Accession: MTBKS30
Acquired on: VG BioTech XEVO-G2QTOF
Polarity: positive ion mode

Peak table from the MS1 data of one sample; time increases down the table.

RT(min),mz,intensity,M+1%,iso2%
6.79,140.995,1.4e2,-,-
6.79,537.193,1.2e2,-,-
6.80,186.957,1.8e2,-,-
6.80,199.172,1.4e2,-,-
6.80,113.014,1.5e2,-,-
6.80,541.205,1.4e2,-,-
6.83,171.140,2.7e2,-,-
6.83,128.952,2.2e2,-,-
6.83,188.953,1.8e2,-,-
6.83,186.980,1.5e2,-,-
6.83,102.013,1.4e2,-,-
6.84,228.192,2.3e2,-,-
6.84,130.051,1.9e2,-,-
6.84,147.930,1.8e2,-,-
6.84,182.985,1.7e2,-,-
6.84,199.166,1.5e2,-,-
6.84,607.160,2.4e2,49,40
6.84,520.193,1.9e2,-,-
6.85,295.229,3.3e2,-,-
6.85,141.985,1.4e2,-,-
6.85,211.168,1.3e2,-,-
6.85,586.228,4.2e2,-,-
6.85,253.179,1.4e2,-,-
6.85,182.958,1.3e2,-,-
6.85,393.243,2.4e2,-,-
6.85,128.949,2.0e2,-,-
6.85,587.223,1.9e2,-,-
6.85,449.231,1.5e2,-,-
6.85,567.228,1.4e2,-,-
6.86,421.238,4.3e2,31,-
6.86,112.520,2.6e2,-,-
6.86,497.213,1.8e2,-,-
6.86,156.991,1.5e2,-,-
6.86,154.990,1.2e2,-,-
6.86,566.202,2.6e2,-,-
6.87,130.966,2.2e2,-,-
6.87,337.274,1.3e2,-,-
6.87,182.963,1.2e2,-,-
6.87,510.181,2.5e2,-,-
6.87,566.230,1.6e2,-,-
6.87,228.198,2.4e2,-,-
6.87,293.215,1.9e2,-,-
6.87,579.170,1.6e2,-,-
6.87,188.961,1.3e2,-,-
6.88,163.040,2.5e2,-,-
6.88,110.019,3.5e2,-,-
6.88,527.208,1.3e2,-,-
6.89,504.304,2.8e2,-,-
6.89,223.989,2.5e2,-,-
6.89,565.229,1.7e2,-,-
6.89,143.039,1.5e2,-,-
6.89,139.988,3.3e2,-,-
6.89,607.148,1.5e2,-,-
6.89,186.981,1.4e2,-,-
6.89,525.227,1.4e2,-,-
6.89,672.367,1.4e2,-,-
6.89,504.282,1.4e2,-,-
6.89,148.059,1.4e2,-,-
6.90,532.328,4.2e2,-,-
6.90,130.007,3.0e2,-,-
6.90,630.270,2.2e2,-,-
6.90,690.368,1.3e2,-,-
6.90,111.520,4.0e2,-,-
6.90,171.143,2.1e2,-,-
6.90,169.973,1.7e2,-,-
6.91,274.272,4.5e2,18,-
6.91,441.302,3.2e2,42,-
6.91,153.128,1.9e2,-,-
6.91,469.259,2.6e2,-,-
6.91,167.143,2.1e2,-,-
6.91,128.953,1.8e2,-,-
6.91,130.048,1.6e2,-,-
6.91,355.099,1.5e2,-,-
6.91,199.130,2.8e2,-,-
6.91,653.332,1.5e2,-,-
6.92,169.085,2.3e2,-,-
6.93,533.221,4.3e2,-,-
6.93,228.195,3.1e2,-,-
6.93,337.273,1.5e2,-,-
6.93,181.121,3.7e2,-,-
6.93,533.328,2.1e2,-,-
6.93,171.993,1.3e2,-,-
6.93,111.524,1.2e2,-,-
6.93,689.343,2.9e2,-,-
6.93,113.016,2.5e2,-,-
6.93,532.321,1.7e2,-,-
6.94,230.246,3.2e2,-,-
6.94,147.929,2.1e2,-,-
6.94,211.172,1.8e2,-,-
6.94,90.510,1.6e2,-,-
6.94,441.309,1.2e2,-,-
6.94,130.965,2.2e2,-,-
6.94,160.097,1.8e2,-,-
6.95,534.226,2.6e2,-,-
6.95,449.103,1.8e2,-,-
6.95,193.160,1.7e2,-,-
6.95,142.123,1.4e2,-,-
6.96,182.967,1.5e2,-,-
6.96,156.989,1.5e2,-,-
6.96,143.038,1.2e2,-,-
6.96,90.506,3.4e2,-,-
6.97,158.157,2.4e2,-,-
6.97,186.222,1.3e2,-,-
6.97,183.137,1.8e2,-,-
6.97,153.126,1.5e2,-,-
6.97,158.152,4.3e2,-,-
6.97,89.507,2.1e2,-,-
6.97,102.011,1.7e2,-,-
6.97,293.215,1.4e2,-,-
6.97,533.238,1.3e2,-,-
6.98,355.105,1.5e2,-,-
7.01,130.008,2.8e2,-,-
7.01,169.978,1.6e2,-,-
7.01,140.992,1.3e2,-,-
7.01,223.991,1.2e2,-,-
7.01,223.985,1.8e2,-,-
7.01,188.957,1.8e2,-,-
7.01,295.227,1.5e2,-,-
7.02,142.126,1.7e2,-,-
7.02,147.933,1.6e2,-,-
7.02,110.020,3.4e2,-,-
7.03,343.224,1.4e2,-,-
7.03,91.505,2.4e2,-,-
7.03,167.144,1.2e2,-,-
7.03,128.950,2.2e2,-,-
7.03,423.286,1.6e2,-,-
7.03,223.062,1.5e2,-,-
7.03,147.115,1.3e2,-,-
7.04,197.155,1.3e2,-,-
7.04,521.251,2.6e2,-,-
7.05,147.929,1.5e2,-,-
7.05,90.504,3.0e2,-,-
7.05,167.142,2.5e2,-,-
7.05,199.168,2.0e2,-,-
7.05,147.933,1.8e2,-,-
7.05,449.108,1.6e2,-,-
7.05,147.119,1.2e2,-,-
7.05,186.954,1.9e2,-,-
7.05,423.292,1.4e2,-,-
7.06,405.280,1.6e2,-,-
7.06,91.501,2.0e2,-,-
7.06,156.990,1.6e2,-,-
7.06,169.085,1.2e2,-,-
7.07,142.123,2.4e2,-,-
7.07,112.519,2.2e2,-,-
7.07,223.989,1.7e2,-,-
7.07,355.110,1.2e2,-,-
7.07,102.033,1.6e2,-,-
7.07,186.979,1.5e2,-,-
7.07,214.092,1.3e2,-,-
7.08,186.959,2.4e2,-,-
7.08,337.272,1.3e2,-,-
7.09,295.224,1.5e2,-,-
7.09,110.018,3.5e2,-,-
7.09,239.163,1.6e2,-,-
7.10,147.930,1.8e2,-,-
7.10,188.960,1.4e2,-,-
7.11,165.981,1.2e2,-,-
7.11,130.967,1.9e2,-,-
7.11,142.124,1.6e2,-,-
7.12,549.212,1.6e2,-,-
7.12,102.015,1.5e2,-,-
7.12,160.099,1.3e2,-,-
7.12,190.959,1.9e2,-,-
7.12,130.049,1.8e2,-,-
7.12,509.183,1.5e2,-,-
7.12,167.145,1.5e2,-,-
7.12,148.060,1.4e2,-,-
7.12,143.957,1.4e2,-,-
7.13,90.507,4.2e2,-,-
7.13,111.521,3.6e2,-,-
7.13,199.169,2.2e2,-,-
7.13,110.023,1.5e2,-,-
7.13,151.037,1.3e2,-,-
7.13,149.932,2.0e2,-,-
7.13,186.953,1.9e2,-,-
7.13,188.957,1.6e2,-,-
7.14,184.987,4.1e2,-,-
7.14,128.952,1.6e2,-,-
7.14,112.518,2.5e2,-,-
7.14,182.986,1.4e2,-,-
7.15,158.002,4.1e2,-,-
7.15,185.148,1.9e2,-,-
7.15,197.152,1.5e2,-,-
7.15,211.169,1.2e2,-,-
7.16,90.503,2.5e2,-,-
7.16,156.990,1.6e2,-,-
7.16,169.977,1.9e2,-,-
7.19,529.184,1.8e2,-,-
7.19,130.966,1.3e2,-,-
7.19,149.131,1.3e2,-,-
7.19,167.142,1.7e2,-,-
7.19,139.982,1.4e2,-,-
7.19,165.985,1.4e2,-,-
7.19,590.224,1.2e2,-,-
7.19,91.503,1.8e2,-,-
7.19,128.948,1.4e2,-,-
7.20,529.199,1.7e2,-,-
7.20,589.205,1.8e2,-,-
7.21,142.120,1.9e2,-,-
7.21,185.156,1.7e2,-,-
7.21,140.995,1.5e2,-,-
7.21,182.961,1.4e2,-,-
7.21,169.971,1.2e2,-,-
7.21,186.979,2.2e2,-,-
7.21,147.931,1.6e2,-,-
7.21,109.523,1.4e2,-,-
7.21,139.988,2.6e2,-,-
7.21,169.978,2.2e2,-,-
7.22,337.273,1.6e2,-,-
7.22,153.128,1.9e2,-,-
7.23,149.930,1.9e2,-,-
7.23,156.991,1.5e2,-,-
7.23,113.019,2.0e2,-,-
7.23,102.010,1.3e2,-,-
7.24,163.038,3.0e2,-,-
7.24,94.044,2.0e2,-,-
7.24,186.983,1.5e2,-,-
7.25,130.966,1.6e2,-,-
7.25,467.250,1.9e2,-,-
7.25,449.114,1.5e2,-,-
7.25,130.050,2.5e2,-,-
7.25,153.132,1.6e2,-,-
7.26,355.101,1.4e2,-,-
7.26,141.983,1.4e2,-,-
7.26,251.199,1.3e2,-,-
7.26,102.034,1.2e2,-,-
7.27,449.103,1.7e2,-,-
7.27,128.950,1.4e2,-,-
7.27,185.158,1.3e2,-,-
7.27,110.022,4.2e2,-,-
7.27,199.168,1.9e2,-,-
7.28,167.142,1.3e2,-,-
7.28,113.018,1.5e2,-,-
7.29,163.041,3.6e2,-,-
7.30,130.006,2.0e2,-,-
7.30,153.125,2.3e2,-,-
7.30,139.985,2.3e2,-,-
7.30,128.953,2.0e2,-,-
7.30,337.272,1.6e2,-,-
7.31,195.994,1.7e2,-,-
7.31,169.976,1.5e2,-,-
7.31,188.958,1.5e2,-,-
7.32,157.998,3.0e2,-,-
7.32,186.978,1.2e2,-,-
7.32,186.956,2.1e2,-,-
7.32,228.272,2.0e2,-,-
7.32,167.145,1.7e2,-,-
7.32,141.983,1.6e2,-,-
7.33,499.237,2.9e2,-,-
7.34,90.502,2.2e2,-,-
7.34,140.996,1.4e2,-,-
7.36,499.229,2.7e2,-,-
7.36,147.929,1.9e2,-,-
7.36,153.128,2.6e2,-,-
7.36,148.061,1.6e2,-,-
7.37,186.982,2.3e2,-,-
7.37,143.042,1.2e2,-,-
7.37,156.987,1.4e2,-,-
7.37,199.167,1.4e2,-,-
7.38,142.123,2.1e2,-,-
7.38,449.104,2.2e2,-,-
7.38,223.991,1.3e2,-,-
7.38,101.072,1.2e2,-,-
7.38,160.096,1.2e2,-,-
7.38,130.008,3.2e2,-,-
7.38,102.031,2.3e2,-,-
7.38,113.017,2.2e2,-,-
7.39,185.153,1.6e2,-,-
7.39,142.120,1.7e2,-,-
7.40,158.964,4.0e2,-,-
7.40,355.101,1.5e2,-,-
7.40,253.218,1.9e2,-,-
7.40,128.951,1.3e2,-,-
7.41,130.049,1.9e2,-,-
7.42,449.101,1.7e2,-,-
7.42,113.016,2.4e2,-,-
7.42,1120.114,1.8e2,-,-
7.43,111.521,3.0e2,-,-
7.44,130.966,2.0e2,-,-
7.44,169.978,1.4e2,-,-
7.44,182.960,1.2e2,-,-
7.44,91.503,2.6e2,-,-
7.44,223.990,1.6e2,-,-
7.44,293.212,1.4e2,-,-
7.44,102.016,1.2e2,-,-
7.44,181.158,1.4e2,-,-
7.45,142.123,1.6e2,-,-
7.45,185.157,1.3e2,-,-
7.45,153.128,2.0e2,-,-
7.46,184.984,3.9e2,-,-
7.46,90.504,3.3e2,-,-
7.46,147.927,1.3e2,-,-
7.47,178.056,2.1e2,-,-
7.47,1132.115,1.7e2,-,-
7.47,186.957,1.2e2,-,-
7.48,449.112,1.2e2,-,-
7.49,130.004,2.6e2,-,-
7.49,537.263,1.7e2,-,-
7.50,449.227,3.5e2,-,-
7.50,143.038,1.5e2,-,-
7.50,177.061,3.0e2,-,-
7.50,505.200,1.8e2,-,-
7.50,449.243,2.1e2,-,-
7.53,139.989,3.7e2,-,-
7.53,112.518,2.6e2,-,-
7.53,160.095,1.8e2,-,-
7.53,171.138,1.4e2,-,-
7.53,130.046,1.4e2,-,-
7.53,188.958,1.6e2,-,-
7.53,147.932,1.5e2,-,-
7.53,99.512,1.2e2,-,-
7.54,186.957,2.6e2,-,-
7.54,185.153,1.4e2,-,-
7.54,90.505,3.3e2,-,-
7.54,163.038,3.1e2,-,-
7.54,251.201,1.6e2,-,-
7.54,94.047,1.4e2,-,-
7.54,156.987,1.3e2,-,-
7.54,102.013,1.3e2,-,-
7.54,110.020,3.4e2,-,-
7.54,148.061,1.5e2,-,-
7.55,316.280,2.2e2,-,-
7.55,449.109,2.0e2,-,-
7.55,131.534,1.6e2,-,-
7.55,195.994,1.2e2,-,-
7.56,91.505,1.9e2,-,-
7.56,186.984,1.4e2,-,-
7.56,251.196,1.4e2,-,-
7.56,153.128,2.9e2,-,-
7.56,149.926,1.5e2,-,-
7.57,223.992,1.2e2,-,-
7.58,111.521,3.1e2,-,-
7.58,199.165,1.2e2,-,-
7.58,293.211,1.9e2,-,-
7.58,186.979,2.2e2,-,-
7.58,143.036,1.5e2,-,-
7.59,295.231,2.0e2,-,-
7.59,253.216,1.6e2,-,-
7.59,171.148,1.5e2,-,-
7.59,195.990,1.4e2,-,-
7.60,167.142,1.8e2,-,-
7.60,149.930,1.6e2,-,-
7.60,130.053,1.5e2,-,-
7.60,91.504,1.9e2,-,-
7.61,185.154,1.4e2,-,-
7.61,131.533,1.3e2,-,-
7.61,158.003,4.5e2,-,-
7.61,111.523,2.1e2,-,-
7.61,130.969,1.3e2,-,-
7.61,147.078,1.2e2,-,-
7.62,186.952,1.6e2,-,-
7.62,102.033,2.4e2,-,-
7.62,153.124,1.4e2,-,-
7.62,295.225,1.3e2,-,-
7.62,491.291,1.9e2,-,-
7.63,112.516,1.9e2,-,-
7.63,190.956,1.9e2,-,-
7.63,355.101,1.7e2,-,-
7.64,269.206,2.4e2,-,-
7.64,156.991,2.4e2,-,-
7.64,165.982,1.4e2,-,-
7.64,142.120,2.4e2,-,-
7.64,223.988,1.6e2,-,-
7.64,85.076,1.3e2,-,-
7.65,111.520,3.0e2,-,-
7.65,149.931,2.9e2,-,-
7.65,337.277,1.3e2,-,-
7.66,195.995,1.5e2,-,-
7.66,131.533,1.4e2,-,-
7.66,130.049,2.6e2,-,-
7.66,128.950,1.7e2,-,-
7.66,163.036,1.7e2,-,-
7.66,156.989,1.4e2,-,-
7.66,140.994,1.3e2,-,-
7.67,293.208,1.2e2,-,-
7.67,199.172,2.8e2,-,-
7.68,190.954,2.5e2,-,-
7.68,154.989,1.3e2,-,-
7.71,184.983,4.3e2,-,-
7.71,323.588,1.3e2,-,-
7.73,553.238,1.5e2,-,-
7.73,455.269,1.5e2,-,-
7.74,324.089,3.9e2,-,-
7.74,1038.410,3.4e2,-,-
7.74,559.680,1.5e2,-,-
7.76,158.005,2.6e2,-,-
7.76,305.573,2.3e2,-,-
7.76,223.984,1.9e2,-,-
7.76,195.991,1.4e2,-,-
7.77,316.107,1.5e2,-,-
7.78,269.211,2.4e2,-,-
7.78,186.981,2.1e2,-,-
7.78,316.601,1.5e2,-,-
7.80,113.015,3.2e2,-,-
7.81,184.986,4.4e2,-,-
7.81,190.959,2.1e2,-,-
7.81,110.022,1.6e2,-,-
7.81,161.132,1.5e2,-,-
7.81,143.037,1.5e2,-,-
